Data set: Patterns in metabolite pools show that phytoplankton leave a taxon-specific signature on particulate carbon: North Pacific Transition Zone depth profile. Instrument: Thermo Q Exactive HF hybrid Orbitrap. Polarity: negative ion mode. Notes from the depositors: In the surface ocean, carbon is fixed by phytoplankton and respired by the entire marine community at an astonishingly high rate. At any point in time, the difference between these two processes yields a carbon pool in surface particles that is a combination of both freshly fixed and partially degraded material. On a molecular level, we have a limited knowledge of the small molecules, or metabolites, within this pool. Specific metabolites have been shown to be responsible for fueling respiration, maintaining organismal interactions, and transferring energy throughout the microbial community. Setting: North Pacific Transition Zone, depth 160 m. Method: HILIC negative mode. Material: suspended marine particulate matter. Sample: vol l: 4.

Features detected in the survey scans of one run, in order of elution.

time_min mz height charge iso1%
20.13 312.398 1.2e5 - -
20.17 218.970 1.3e5 - -
20.17 162.067 1.2e5 - -
20.17 152.947 1.2e5 - -
20.17 149.046 1.2e5 - -
20.19 171.139 1.4e5 - -
20.19 194.970 1.2e5 - -
20.22 118.903 9.2e4 - -
20.23 177.078 8.5e4 - -
20.25 161.979 1.4e5 - -
20.26 312.398 1.3e5 - -
20.28 302.035 9.2e4 - -
20.29 184.007 9.6e4 - -
20.29 149.962 9.3e4 - -
20.31 60.979 2.3e5 - -
20.31 117.018 1.2e5 - -
20.32 134.985 1.4e5 - -
20.32 171.138 1.4e5 - -
20.34 136.939 1.4e5 - -
20.35 83.993 1.5e5 - -
20.37 150.959 1.4e5 - -
20.41 227.570 2.1e5 - -
20.44 310.899 1.2e5 - -
20.46 122.035 4.2e5 - -
20.46 95.024 3.0e5 - -
20.46 134.035 2.9e5 - -
20.46 159.067 2.3e5 - -
20.46 99.019 2.0e5 - -
20.46 162.067 2.0e5 - -
20.46 111.055 1.9e5 - -
20.46 189.078 1.7e5 - -
20.46 96.008 1.4e5 - -
20.46 100.039 1.0e5 - -
20.47 137.035 1.1e5 - -
20.49 65.997 2.4e5 - -
20.49 175.062 1.7e5 - -
20.49 139.050 9.2e4 - -
20.49 112.998 9.1e4 - -
20.50 134.985 1.2e5 - -
20.50 158.963 9.3e4 - -
20.52 118.903 1.1e5 - -
20.53 161.979 1.9e5 - -
20.53 348.870 1.7e5 - -
20.55 61.009 1.7e5 - -
20.56 101.035 1.4e5 - -
20.58 125.899 3.5e5 - -
20.61 311.399 1.3e5 - -
20.62 112.985 1.9e5 - -
20.64 149.962 1.1e5 - -
20.64 134.960 1.0e5 - -
20.65 125.035 2.6e5 - -
20.65 107.043 1.7e5 - -
20.65 74.024 1.6e5 - -
20.65 310.898 1.3e5 - -
20.67 99.019 1.9e5 - -
20.67 138.066 1.7e5 - -
20.67 111.019 1.7e5 - -
20.67 96.008 1.2e5 - -
20.67 164.046 1.1e5 - -
20.68 143.070 1.0e5 - -
20.70 66.009 4.0e5 - -
20.70 108.019 3.2e5 - -
20.70 65.997 2.8e5 - -
20.70 131.035 2.7e5 - -
20.70 97.040 2.6e5 - -
20.70 133.051 2.4e5 - -
20.70 147.067 1.9e5 - -
20.70 189.078 1.6e5 - -
20.70 64.000 1.2e5 - -
20.70 177.078 1.2e5 - -
20.70 150.959 1.0e5 - -
20.73 61.018 4.4e5 - -
20.73 227.570 2.3e5 - -
20.73 129.055 1.7e5 - -
20.73 158.008 1.2e5 - -
20.74 60.957 3.8e5 - -
20.74 117.018 1.3e5 - -
20.76 125.899 3.9e5 - -
20.76 60.957 2.8e5 - -
20.77 61.005 1.4e5 - -
20.77 302.036 9.2e4 - -
20.80 129.091 1.2e5 - -
20.82 114.019 1.6e5 - -
20.83 137.035 1.4e5 - -
20.83 311.399 1.2e5 - -
20.85 312.397 1.1e5 - -
20.88 118.903 1.1e5 - -
20.91 61.009 1.7e5 - -
20.92 194.970 1.2e5 - -
20.92 134.985 1.2e5 - -
20.92 134.986 1.1e5 - -
20.94 193.973 2.0e5 - -
20.98 206.952 2.9e5 - -
20.98 226.054 1.4e5 - -
21.00 311.398 1.4e5 - -
21.01 157.051 3.0e5 - -
21.01 119.024 1.7e5 - -
21.01 117.018 1.0e5 - -
21.01 199.170 8.9e4 - -
21.09 136.051 4.2e5 - -
